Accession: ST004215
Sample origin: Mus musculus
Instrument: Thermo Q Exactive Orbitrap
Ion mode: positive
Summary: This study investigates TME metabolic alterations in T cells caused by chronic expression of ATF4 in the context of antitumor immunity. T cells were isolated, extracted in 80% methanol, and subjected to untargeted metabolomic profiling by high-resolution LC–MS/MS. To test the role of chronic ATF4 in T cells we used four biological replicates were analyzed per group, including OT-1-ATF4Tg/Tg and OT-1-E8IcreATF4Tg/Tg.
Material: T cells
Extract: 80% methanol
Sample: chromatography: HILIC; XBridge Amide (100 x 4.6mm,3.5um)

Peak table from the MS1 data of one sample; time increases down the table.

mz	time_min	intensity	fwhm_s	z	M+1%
208.0748	20.36	2.4e4	24	-	-
168.1229	20.39	1.7e5	174	-	-
62.0602	20.39	1.3e5	248	-	-
162.1123	20.39	1.1e5	34	-	-
146.1698	20.39	8.8e4	28	-	-
146.1745	20.39	2.9e4	16	-	-
146.1850	20.39	2.3e4	26	-	-
252.1438	20.39	2.3e4	29	-	-
185.0588	20.39	2.2e4	21	-	-
69.0448	20.41	5.5e5	146	-	-
142.9480	20.41	3.1e4	33	-	-
212.8515	20.41	2.6e4	80	-	-
244.0662	20.44	2.8e4	134	-	-
151.0963	20.47	1.9e5	267	-	-
76.0757	20.47	1.6e5	333	-	-
213.1231	20.47	1.1e5	588	-	-
181.0969	20.47	6.2e4	464	-	-
202.1072	20.47	5.5e4	178	-	-
199.0899	20.47	5.1e4	173	-	-
216.1214	20.47	4.6e4	261	-	-
231.1334	20.47	3.7e4	115	-	-
132.1204	20.50	3.9e4	69	-	-
146.0751	20.53	2.5e4	124	-	-
118.0821	20.56	5.7e4	42	-	-
167.0813	20.56	5.4e4	446	-	-
127.0583	20.59	2.0e4	118	-	-
246.1331	20.62	2.5e4	168	-	-
132.1135	20.62	2.4e4	33	-	-
159.0763	20.62	2.3e4	115	-	-
132.0772	20.62	2.2e4	12	-	-
147.0843	20.64	1.8e5	296	-	-
128.1069	20.64	6.8e4	307	-	-
145.0972	20.64	6.4e4	612	-	-
118.0824	20.64	5.2e4	35	-	-
132.1184	20.64	3.2e4	64	-	-
218.1384	20.64	3.1e4	130	-	-
191.0812	20.64	2.2e4	286	-	-
150.0911	20.64	2.2e4	102	-	-
201.0720	20.64	2.0e4	75	-	-
141.1133	20.67	3.3e4	153	-	-
131.0815	20.70	8.5e4	657	-	-
188.0915	20.70	7.1e4	130	-	-
190.1435	20.70	4.1e4	154	-	-
176.1279	20.70	4.0e4	198	-	-
230.1492	20.70	2.9e4	112	-	-
70.0481	20.70	2.2e4	57	-	-
139.0865	20.73	4.0e5	249	-	-
183.1126	20.73	1.3e5	337	-	-
137.0707	20.73	8.0e4	455	-	-
160.0966	20.73	7.8e4	286	-	-
172.1329	20.73	5.4e4	330	-	-
196.1178	20.73	3.5e4	122	-	-
240.1437	20.73	3.4e4	221	-	-
79.0212	20.73	3.4e4	84	-	-
135.0803	20.73	2.5e4	79	-	-
153.0658	20.73	2.2e4	183	-	-
197.0918	20.73	2.0e4	112	-	-
163.1327	20.76	1.4e5	110	-	-
195.1127	20.76	8.7e4	312	-	-
188.1279	20.76	8.7e4	310	-	-
180.1592	20.76	8.5e4	178	-	-
84.0444	20.76	5.6e4	99	-	-
174.0759	20.76	4.5e4	142	-	-
190.1072	20.76	4.2e4	94	-	-
139.0967	20.76	2.5e4	16	-	-
254.1595	20.76	2.3e4	209	-	-
197.1282	20.79	2.9e5	335	-	-
151.0864	20.79	2.0e5	297	-	-
86.0600	20.79	1.7e5	176	-	-
214.1182	20.79	2.2e4	104	-	-
133.0989	20.82	6.0e4	9	-	-
126.0913	20.82	4.6e4	287	-	-
140.0899	20.82	3.2e4	176	-	-
131.0854	20.82	2.3e4	66	-	-
202.1437	20.85	4.6e4	160	-	-
125.0426	20.85	2.3e4	70	-	-
158.0809	20.88	7.1e4	569	-	-
200.1278	20.88	5.3e4	131	-	-
198.1486	20.88	2.4e4	397	-	-
234.1331	20.88	2.1e4	107	-	-
136.0756	20.91	2.7e5	409	-	-
174.1123	20.91	9.6e4	386	-	-
152.0471	20.91	9.6e4	336	-	-
198.2088	20.91	9.5e4	30	-	-
138.0548	20.91	4.0e4	144	-	-
184.1330	20.91	3.3e4	368	-	-
139.0970	20.91	3.0e4	21	-	-
198.1314	20.91	2.8e4	140	-	-
168.1017	20.91	2.4e4	312	-	-
103.0502	20.91	2.1e4	95	-	-
128.0706	20.93	3.9e5	711	1	9
154.0861	20.93	8.1e4	478	-	-
180.1016	20.93	3.0e4	336	-	-
214.1434	20.93	2.8e4	142	-	-
154.1054	20.93	2.2e4	284	-	-
286.2371	20.93	2.1e4	184	-	-
129.0659	20.96	1.4e5	662	-	-
155.0813	20.96	9.1e4	560	-	-
209.1282	20.96	5.2e4	199	-	-
228.1227	20.96	2.9e4	62	-	-
232.1540	20.96	2.3e4	100	-	-
77.0709	20.99	1.2e5	129	-	-
135.1013	20.99	7.1e4	130	-	-
272.1853	20.99	4.6e4	134	-	-
216.1591	20.99	2.9e4	153	-	-
111.0553	21.02	1.1e5	282	-	-
133.0990	21.02	5.8e4	60	-	-
156.1017	21.02	5.5e4	441	-	-
179.1177	21.05	2.1e5	304	1	13
172.0966	21.05	1.7e5	137	-	-
288.1953	21.05	4.1e4	80	-	-
242.1747	21.05	3.9e4	85	-	-
154.0609	21.05	3.3e4	158	-	-
152.1282	21.05	2.8e4	145	-	-
98.0600	21.05	2.4e4	216	-	-
230.1746	21.05	2.3e4	182	-	-
183.0763	21.05	2.2e4	110	-	-
211.1438	21.08	1.4e5	530	-	-
163.1115	21.08	2.7e4	112	-	-
169.0970	21.11	9.5e4	632	-	-
114.0913	21.11	8.8e4	169	-	-
186.1122	21.11	7.7e4	183	-	-
245.1281	21.11	4.8e4	204	-	-
192.1016	21.11	2.4e4	196	-	-
132.1070	21.14	1.5e5	60	-	-
132.1085	21.14	5.7e4	71	-	-
118.0819	21.14	4.3e4	44	-	-
212.1641	21.14	3.4e4	146	-	-
146.0871	21.14	2.2e4	30	-	-
90.1106	21.14	2.2e4	218	-	-
118.0826	21.17	4.5e4	46	-	-
132.0968	21.20	1.3e5	26	-	-
195.0762	21.20	2.8e4	282	-	-
146.1591	21.25	7.3e4	38	-	-
142.0862	21.25	4.0e4	227	-	-
260.0438	21.25	4.0e4	133	-	-
132.1133	21.37	2.2e4	26	-	-
198.7105	21.37	2.1e4	38	-	-
88.1120	21.40	5.4e5	164	-	-
170.1174	21.40	4.1e4	564	-	-
201.1231	21.40	2.4e4	272	-	-
210.1119	21.40	2.3e4	146	-	-
96.0443	21.43	1.7e5	293	-	-
112.0757	21.49	3.6e4	383	-	-
168.1225	21.52	1.4e5	21	-	-
244.1903	21.54	2.5e4	175	-	-
137.0789	21.57	2.5e4	301	-	-
146.1288	21.60	2.1e4	180	-	-
146.1593	21.63	7.7e4	74	-	-
132.0848	21.69	2.6e4	85	-	-
148.6565	21.72	2.0e5	50	-	-
132.0970	21.75	9.5e4	27	-	-
297.3088	21.75	3.8e4	66	-	-
89.0709	21.78	2.5e5	191	-	-
168.1223	21.81	1.3e5	32	-	-
144.1018	21.87	1.9e5	282	-	-
149.1581	21.96	3.6e4	46	-	-
132.0968	21.99	9.7e4	39	-	-
132.0976	21.99	7.9e4	20	-	-
118.0826	21.99	2.7e4	50	-	-
296.3054	22.05	2.0e5	67	-	-
60.0576	22.08	2.2e4	55	-	-
131.0603	22.23	3.0e4	379	-	-
182.1174	22.26	2.7e4	402	-	-
69.0448	22.29	4.9e5	25	-	-
146.1595	22.32	8.4e4	27	-	-
198.2088	22.46	1.1e5	25	2	35
132.0973	22.49	7.2e4	66	-	-
132.1206	22.52	2.3e4	84	-	-
168.1225	22.73	1.3e5	52	-	-
146.1590	22.76	8.5e4	38	-	-
132.0968	22.76	8.3e4	52	-	-
146.1745	22.88	2.7e4	130	-	-
146.1590	22.91	9.0e4	56	-	-
146.1448	22.91	2.0e4	174	-	-
88.1120	23.09	5.1e5	29	-	-
132.1205	23.15	2.1e4	23	-	-
69.0448	23.54	5.6e5	72	-	-
178.1225	23.72	1.8e5	108	-	-
146.1591	23.72	8.2e4	65	-	-
132.0970	23.72	6.5e4	54	-	-
132.1206	23.72	2.4e4	13	-	-
192.1380	23.72	2.4e4	126	-	-
132.1200	23.90	2.3e4	14	-	-
118.0906	23.93	2.1e4	58	-	-
132.0972	24.14	5.6e4	49	-	-
133.0987	24.30	2.0e4	9	-	-
60.0576	24.33	2.5e4	155	-	-
229.2022	24.39	5.3e4	164	-	-
152.0539	24.42	2.5e4	121	-	-
179.1257	24.45	2.0e4	103	-	-
213.1383	24.45	2.0e4	36	-	-
154.1224	24.48	4.1e4	315	-	-
161.0707	24.51	2.5e4	63	-	-
132.1207	24.51	2.2e4	27	-	-
140.1069	24.54	6.5e4	281	-	-
132.0968	24.54	6.1e4	55	-	-
145.0759	24.54	5.8e4	52	-	-
132.0973	24.54	5.7e4	52	-	-
133.0988	24.54	2.7e4	25	-	-
